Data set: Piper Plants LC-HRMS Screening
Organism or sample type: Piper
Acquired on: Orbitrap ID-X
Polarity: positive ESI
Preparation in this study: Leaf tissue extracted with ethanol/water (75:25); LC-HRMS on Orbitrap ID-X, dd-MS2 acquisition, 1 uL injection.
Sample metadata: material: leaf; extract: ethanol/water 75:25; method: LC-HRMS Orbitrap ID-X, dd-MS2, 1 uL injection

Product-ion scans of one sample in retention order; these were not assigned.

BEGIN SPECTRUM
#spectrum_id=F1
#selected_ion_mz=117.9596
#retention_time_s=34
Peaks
58.0649	1.00
59.0727	0.61
76.9327	0.08
END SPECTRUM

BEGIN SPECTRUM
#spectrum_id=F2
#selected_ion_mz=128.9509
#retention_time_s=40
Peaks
68.9819	0.05
69.9827	0.27
83.0144	0.18
86.9925	0.17
87.9933	0.81
101.0251	0.42
105.0031	0.20
106.0040	1.00
119.0358	0.11
124.0146	0.11
END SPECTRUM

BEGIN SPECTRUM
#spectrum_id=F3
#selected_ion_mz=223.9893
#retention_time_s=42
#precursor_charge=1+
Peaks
68.9819	0.06
98.9776	0.22
116.9881	0.69
126.9725	0.10
134.9986	0.95
144.9831	0.35
153.0092	0.12
154.9673	0.05
162.9936	0.93
172.9781	0.34
190.9884	1.00
200.9729	0.09
218.9835	0.27
END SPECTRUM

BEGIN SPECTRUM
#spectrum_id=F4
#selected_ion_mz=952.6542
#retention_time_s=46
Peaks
122.9252	1.00
124.9227	0.08
181.9633	0.21
190.9130	0.17
193.0003	0.05
206.8875	0.53
208.8835	0.07
208.9744	0.17
212.8442	0.35
258.9006	0.06
274.8756	0.17
276.8741	0.07
280.8330	0.06
290.8499	0.15
292.8462	0.08
296.8066	0.17
364.7937	0.19
380.7678	0.09
419.0317	0.05
706.1933	0.07
END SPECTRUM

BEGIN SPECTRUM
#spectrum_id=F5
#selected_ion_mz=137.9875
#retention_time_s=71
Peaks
53.0388	0.04
55.9346	1.00
77.0389	0.13
91.0546	0.60
93.0703	0.61
95.0496	0.55
103.0547	0.68
121.0654	0.88
END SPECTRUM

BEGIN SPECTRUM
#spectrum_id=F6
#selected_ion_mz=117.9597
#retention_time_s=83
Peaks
58.0653	1.00
59.0732	0.64
76.9333	0.05
END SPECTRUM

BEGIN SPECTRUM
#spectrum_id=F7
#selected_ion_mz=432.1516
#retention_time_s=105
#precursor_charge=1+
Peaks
136.0615	0.83
137.0231	0.07
165.0546	0.55
300.1097	1.00
END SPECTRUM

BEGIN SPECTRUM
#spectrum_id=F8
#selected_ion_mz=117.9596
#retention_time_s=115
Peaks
58.0649	1.00
59.0727	0.64
76.9327	0.05
END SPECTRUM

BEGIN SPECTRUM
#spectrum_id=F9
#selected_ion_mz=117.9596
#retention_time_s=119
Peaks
58.0649	1.00
59.0727	0.63
76.9327	0.06
END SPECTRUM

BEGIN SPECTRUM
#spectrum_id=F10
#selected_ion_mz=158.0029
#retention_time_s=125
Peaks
53.9389	0.10
58.0651	0.05
60.9863	0.14
70.0649	0.64
70.9415	0.18
74.9373	0.17
75.9352	0.10
78.9968	1.00
88.9525	0.05
93.9457	0.04
97.0073	0.66
106.9916	0.21
END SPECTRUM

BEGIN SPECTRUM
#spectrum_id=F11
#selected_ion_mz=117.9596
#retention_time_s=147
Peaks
58.0650	1.00
59.0728	0.63
76.9328	0.06
END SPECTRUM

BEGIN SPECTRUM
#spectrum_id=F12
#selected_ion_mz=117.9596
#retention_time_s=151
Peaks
58.0649	1.00
59.0727	0.63
76.9327	0.05
END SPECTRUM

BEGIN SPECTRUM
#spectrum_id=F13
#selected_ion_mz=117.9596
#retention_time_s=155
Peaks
58.0649	1.00
59.0728	0.62
76.9328	0.05
END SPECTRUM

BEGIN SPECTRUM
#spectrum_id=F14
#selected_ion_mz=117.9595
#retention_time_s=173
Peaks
58.0653	1.00
59.0732	0.63
END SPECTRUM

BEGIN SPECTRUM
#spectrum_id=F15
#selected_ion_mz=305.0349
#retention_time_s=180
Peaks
129.1279	0.05
178.1570	0.05
194.9738	1.00
197.8906	0.07
212.9843	0.14
217.9904	0.22
END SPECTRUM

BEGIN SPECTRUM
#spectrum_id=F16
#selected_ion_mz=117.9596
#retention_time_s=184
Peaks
58.0649	1.00
59.0728	0.64
76.9328	0.04
END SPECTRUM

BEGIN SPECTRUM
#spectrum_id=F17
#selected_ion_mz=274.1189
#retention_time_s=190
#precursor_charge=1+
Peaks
68.0498	0.04
97.0492	0.05
172.0400	0.04
181.9669	0.05
208.9534	0.52
209.9612	1.00
227.9721	0.74
232.9777	0.05
274.1171	0.11
END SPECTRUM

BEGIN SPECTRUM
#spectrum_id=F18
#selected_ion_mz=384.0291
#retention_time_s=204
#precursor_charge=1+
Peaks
103.0539	0.56
131.0490	1.00
147.0440	0.88
149.0596	0.18
199.9762	0.05
200.9847	0.05
203.9869	0.20
208.9913	0.06
218.9745	0.20
219.9824	0.07
220.9892	0.05
221.9981	0.14
227.0013	0.04
236.9847	0.10
237.9930	0.10
239.0002	0.05
293.9977	0.07
END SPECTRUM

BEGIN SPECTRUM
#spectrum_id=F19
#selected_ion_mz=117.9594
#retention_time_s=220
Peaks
58.0649	1.00
59.0728	0.63
76.9327	0.04
END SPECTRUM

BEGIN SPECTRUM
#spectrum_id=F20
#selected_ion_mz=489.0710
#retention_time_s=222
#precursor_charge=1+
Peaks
177.0552	0.05
249.9558	0.04
288.0077	0.07
297.9935	0.19
311.0257	0.13
326.0117	1.00
326.1403	0.13
327.0193	0.51
327.1423	0.53
328.0269	0.74
329.0341	0.10
343.0135	0.12
345.0296	0.73
346.0367	0.14
387.0389	0.09
END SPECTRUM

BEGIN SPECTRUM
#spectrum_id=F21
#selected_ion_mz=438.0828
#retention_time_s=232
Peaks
119.0488	0.06
147.0438	1.00
177.0545	0.09
185.0419	0.10
191.9866	0.06
201.0367	0.41
218.9740	0.08
235.9761	0.06
253.9869	0.04
259.9765	0.07
276.0302	0.60
END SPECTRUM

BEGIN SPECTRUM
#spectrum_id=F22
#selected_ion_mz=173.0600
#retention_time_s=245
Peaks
55.9342	1.00
71.9291	0.05
72.9369	0.20
73.9447	0.07
90.9475	0.14
96.9608	0.06
105.9346	0.05
113.9635	0.04
128.9507	0.10
END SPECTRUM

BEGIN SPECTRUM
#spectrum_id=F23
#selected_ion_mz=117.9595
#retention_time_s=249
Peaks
58.0649	1.00
59.0728	0.63
END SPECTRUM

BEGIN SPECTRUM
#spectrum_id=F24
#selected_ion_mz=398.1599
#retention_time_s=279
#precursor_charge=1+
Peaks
87.0444	1.00
253.0752	0.05
294.1154	0.72
312.1254	0.24
END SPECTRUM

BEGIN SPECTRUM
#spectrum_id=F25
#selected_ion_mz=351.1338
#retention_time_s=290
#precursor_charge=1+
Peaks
123.0447	0.37
130.0659	0.13
144.0817	1.00
147.0450	0.24
149.0607	0.04
154.0662	0.07
156.0816	0.10
162.0560	0.10
167.0741	0.09
168.0819	0.16
276.1046	0.13
277.1120	0.08
END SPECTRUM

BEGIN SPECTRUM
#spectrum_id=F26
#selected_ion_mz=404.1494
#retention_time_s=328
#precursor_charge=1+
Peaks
123.0446	0.36
131.0494	0.04
149.0602	0.04
151.0761	0.05
161.1332	0.05
189.1278	0.06
207.1384	0.07
219.9041	0.04
253.0755	0.18
254.0823	0.04
268.0990	0.59
277.1150	0.04
281.1072	0.47
282.1148	0.27
294.1146	0.19
404.1529	1.00
END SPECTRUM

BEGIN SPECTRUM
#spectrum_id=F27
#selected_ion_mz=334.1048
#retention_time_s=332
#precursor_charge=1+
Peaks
103.0546	0.28
131.0498	1.00
149.0605	0.51
186.0537	0.38
END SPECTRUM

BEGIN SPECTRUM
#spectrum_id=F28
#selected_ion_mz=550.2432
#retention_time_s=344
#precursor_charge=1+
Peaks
111.0444	0.10
123.0446	0.30
131.0500	0.12
135.0450	0.17
139.0398	0.31
145.0660	0.09
146.0617	0.09
147.0451	0.16
161.0606	0.14
167.0713	0.17
175.0771	0.09
268.1005	0.10
280.0994	0.15
282.1141	0.15
296.0944	0.10
314.1415	0.42
321.1403	0.11
326.1405	0.09
336.1265	0.24
338.1414	0.15
365.1635	0.22
366.1718	0.09
444.1473	0.17
445.1570	0.14
458.1621	0.15
460.1806	0.19
504.2056	1.00
550.2484	0.48
END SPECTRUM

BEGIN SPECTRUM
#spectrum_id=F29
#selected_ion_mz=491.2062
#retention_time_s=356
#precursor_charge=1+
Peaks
123.0439	1.00
161.0595	0.11
173.0599	0.11
175.0758	0.07
269.0815	0.07
END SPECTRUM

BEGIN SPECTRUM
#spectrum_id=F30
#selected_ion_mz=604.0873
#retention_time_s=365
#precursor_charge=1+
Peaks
145.0282	0.12
163.0384	0.16
189.0542	0.39
218.9741	0.09
234.9687	0.10
237.9921	0.25
238.9998	0.13
240.0077	0.16
251.9710	0.17
256.0027	0.31
275.9716	0.32
276.9791	0.09
280.0030	1.00
281.0110	0.14
292.0029	0.21
333.9933	0.13
352.0047	0.10
353.0095	0.13
354.0179	0.29
355.0233	0.09
361.9872	0.30
364.0021	0.36
367.0253	0.09
379.9981	0.33
382.0508	0.18
408.0291	0.43
426.0404	0.56
455.1719	0.17
END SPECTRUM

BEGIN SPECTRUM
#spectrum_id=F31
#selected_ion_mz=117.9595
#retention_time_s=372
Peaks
58.0649	1.00
59.0727	0.62
END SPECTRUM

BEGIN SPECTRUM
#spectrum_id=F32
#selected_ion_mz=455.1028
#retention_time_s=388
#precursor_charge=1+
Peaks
131.0491	0.13
149.0598	0.14
181.9662	0.26
193.9665	0.17
203.9873	0.34
211.9771	0.53
218.9747	0.68
219.9830	0.14
220.9911	0.14
230.0034	0.12
232.0183	0.26
232.9903	0.43
236.9848	0.12
245.9983	0.11
247.0060	1.00
248.0136	0.53
251.0011	0.15
265.0168	0.25
266.0248	0.17
307.0063	0.16
322.0291	0.15
325.0164	0.23
332.0131	0.11
337.0175	0.20
340.0392	0.13
350.0235	0.20
353.0115	0.22
368.0346	0.57
END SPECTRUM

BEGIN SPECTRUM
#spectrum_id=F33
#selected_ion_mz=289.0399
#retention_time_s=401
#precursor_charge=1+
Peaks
119.0490	0.05
174.9842	0.11
192.9948	0.05
202.9798	0.05
203.9868	0.08
220.9898	1.00
221.9977	0.05
239.0005	0.22
END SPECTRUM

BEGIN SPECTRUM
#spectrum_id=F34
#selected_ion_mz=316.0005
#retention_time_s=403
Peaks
103.0547	1.00
105.0703	0.13
112.0400	0.08
123.0447	0.12
131.0499	0.70
140.0348	0.04
146.0613	0.06
149.0601	0.04
151.0763	0.07
158.0610	0.26
172.0769	0.06
196.0773	0.05
200.0719	0.17
END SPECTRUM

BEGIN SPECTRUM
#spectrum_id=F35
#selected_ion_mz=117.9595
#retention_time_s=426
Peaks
58.0650	1.00
59.0728	0.62
END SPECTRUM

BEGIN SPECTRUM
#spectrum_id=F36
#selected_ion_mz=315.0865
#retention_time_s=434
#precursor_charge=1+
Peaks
68.9973	0.18
115.0549	0.06
121.0293	0.06
123.0450	0.14
133.0654	0.06
143.0500	0.07
145.0657	0.06
157.0649	0.04
161.0598	0.07
173.0608	0.06
185.0609	0.11
189.0558	0.08
199.0393	0.07
213.0562	0.10
217.0515	1.00
241.0504	0.09
END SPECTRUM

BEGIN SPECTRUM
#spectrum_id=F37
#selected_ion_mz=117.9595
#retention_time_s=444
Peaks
58.0649	1.00
59.0727	0.63
END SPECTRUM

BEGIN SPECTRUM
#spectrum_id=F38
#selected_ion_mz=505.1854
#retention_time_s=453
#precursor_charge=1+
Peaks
123.0439	0.61
131.0486	0.07
137.0233	0.09
139.0383	0.04
149.0596	0.12
161.0597	1.00
163.0749	0.04
175.0754	0.06
269.0837	0.06
270.0850	0.05
271.0887	0.05
295.0970	0.08
297.1119	0.05
451.4901	0.04
END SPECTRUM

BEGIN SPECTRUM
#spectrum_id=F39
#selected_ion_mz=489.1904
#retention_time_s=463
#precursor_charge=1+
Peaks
123.0438	1.00
131.0489	0.10
149.0596	0.11
161.0597	0.33
241.0865	0.14
253.0865	0.04
269.1177	0.10
281.1183	0.09
300.0999	0.09
END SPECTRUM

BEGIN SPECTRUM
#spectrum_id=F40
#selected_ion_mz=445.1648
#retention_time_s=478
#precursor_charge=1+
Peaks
103.0548	0.08
123.0447	1.00
131.0498	0.24
137.0602	0.11
145.0652	0.05
147.0450	0.05
149.0606	0.25
161.0608	0.20
163.0765	0.06
167.0706	0.04
173.0609	0.11
175.0768	0.08
187.0768	0.18
223.0772	0.04
251.0734	0.04
255.0658	0.04
263.0726	0.05
269.0822	0.06
279.0683	0.04
END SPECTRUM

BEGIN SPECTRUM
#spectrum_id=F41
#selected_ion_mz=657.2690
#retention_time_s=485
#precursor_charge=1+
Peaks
123.0439	0.50
131.0490	0.08
137.0232	0.26
149.0595	0.16
161.0597	1.00
163.0752	0.05
231.0656	0.11
269.0807	0.05
END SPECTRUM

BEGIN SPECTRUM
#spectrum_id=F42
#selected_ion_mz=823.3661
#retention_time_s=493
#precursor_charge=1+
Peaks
303.0634	0.11
318.0873	0.05
323.0890	0.23
336.0958	0.04
367.1150	0.25
377.1357	0.09
382.1387	1.00
423.1776	0.50
END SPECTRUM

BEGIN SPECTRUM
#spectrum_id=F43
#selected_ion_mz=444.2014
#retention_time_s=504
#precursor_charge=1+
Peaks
260.1293	0.04
278.1390	0.05
279.0659	0.22
279.1018	0.07
307.0606	0.98
307.0970	0.13
335.0916	1.00
END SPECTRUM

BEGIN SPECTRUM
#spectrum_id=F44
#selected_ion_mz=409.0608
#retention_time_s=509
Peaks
131.0486	0.10
147.0439	0.13
149.0594	0.07
169.0264	0.05
174.0678	0.07
184.0498	0.05
189.0521	1.00
191.9867	0.06
194.9742	0.05
203.9868	0.05
215.0681	0.22
218.9742	0.08
219.9820	0.11
220.9899	0.10
221.9980	0.08
236.9843	0.05
237.9927	0.14
239.0005	0.13
240.0086	0.15
263.0315	0.21
322.0306	0.05
325.0163	0.06
350.0240	0.08
364.1284	0.11
END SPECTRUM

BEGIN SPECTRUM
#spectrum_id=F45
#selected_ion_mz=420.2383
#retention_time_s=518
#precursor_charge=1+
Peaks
107.0497	0.13
119.0499	0.05
123.0447	1.00
131.0500	0.05
135.0448	0.07
135.0812	0.04
137.0606	0.27
143.0501	0.07
145.0658	0.06
147.0451	0.37
148.0528	0.06
149.0608	0.13
157.0658	0.08
161.0608	0.10
161.0970	0.05
163.0764	0.20
175.0767	0.25
177.0925	0.17
189.0924	0.29
201.0922	0.04
258.0910	0.07
END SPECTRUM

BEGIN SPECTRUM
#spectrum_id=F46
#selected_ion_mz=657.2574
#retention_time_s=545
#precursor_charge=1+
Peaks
123.0439	0.06
161.0595	0.04
277.0713	0.41
318.1101	0.95
321.0972	0.50
362.1360	1.00
END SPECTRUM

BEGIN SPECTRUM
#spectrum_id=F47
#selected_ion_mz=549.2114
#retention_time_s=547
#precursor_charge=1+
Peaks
103.0542	0.13
123.0446	1.00
131.0500	0.67
137.0610	0.13
147.0450	0.71
148.0530	0.19
149.0606	0.81
161.0602	0.15
165.0556	0.42
167.0713	0.52
175.0768	0.20
223.0768	0.18
235.0773	0.20
251.0720	0.32
253.0880	0.28
263.0725	0.34
265.0880	0.41
267.0669	0.51
269.0833	0.35
277.0881	0.17
279.0680	0.55
281.0833	0.92
291.0677	0.21
293.0831	0.30
295.0990	0.19
297.0782	0.32
309.0785	0.70
311.0933	0.18
END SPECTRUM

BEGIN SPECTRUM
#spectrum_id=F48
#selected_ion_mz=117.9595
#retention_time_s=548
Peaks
58.0650	1.00
59.0728	0.60
END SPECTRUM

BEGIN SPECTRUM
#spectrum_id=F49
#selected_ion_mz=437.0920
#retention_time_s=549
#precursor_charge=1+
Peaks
132.0567	0.10
158.0727	0.08
174.0121	0.05
193.9662	0.08
194.9740	0.56
195.9815	0.09
211.9770	0.19
212.9841	0.08
217.9907	0.09
220.9895	0.06
230.0031	0.08
231.0106	0.13
248.0138	0.11
294.0344	0.24
311.0009	0.35
322.0291	0.23
322.9987	0.06
324.0077	0.06
325.0146	0.09
326.9940	0.11
332.0130	0.09
334.0293	0.09
337.0159	0.18
340.0407	0.09
350.0240	0.16
352.0398	1.00
355.0281	0.11
368.0341	0.12
END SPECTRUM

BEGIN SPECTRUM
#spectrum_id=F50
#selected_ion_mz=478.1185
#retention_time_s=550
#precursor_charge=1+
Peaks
121.0642	0.06
123.0432	0.07
132.0566	0.29
147.0441	0.06
149.0598	0.04
164.0700	0.07
194.9733	0.12
211.9760	0.05
218.9736	0.05
219.9820	0.05
294.0340	0.10
308.9854	0.06
311.0002	0.19
322.0284	0.16
324.0059	0.06
326.9936	0.08
334.0291	0.05
337.0162	0.11
340.0395	0.07
350.0231	0.35
351.0325	0.05
352.0387	1.00
355.0252	0.10
368.0341	0.20
370.0489	0.05
386.0429	0.07
END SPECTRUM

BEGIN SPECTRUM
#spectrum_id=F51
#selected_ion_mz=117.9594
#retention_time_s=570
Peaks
58.0649	1.00
59.0727	0.63
END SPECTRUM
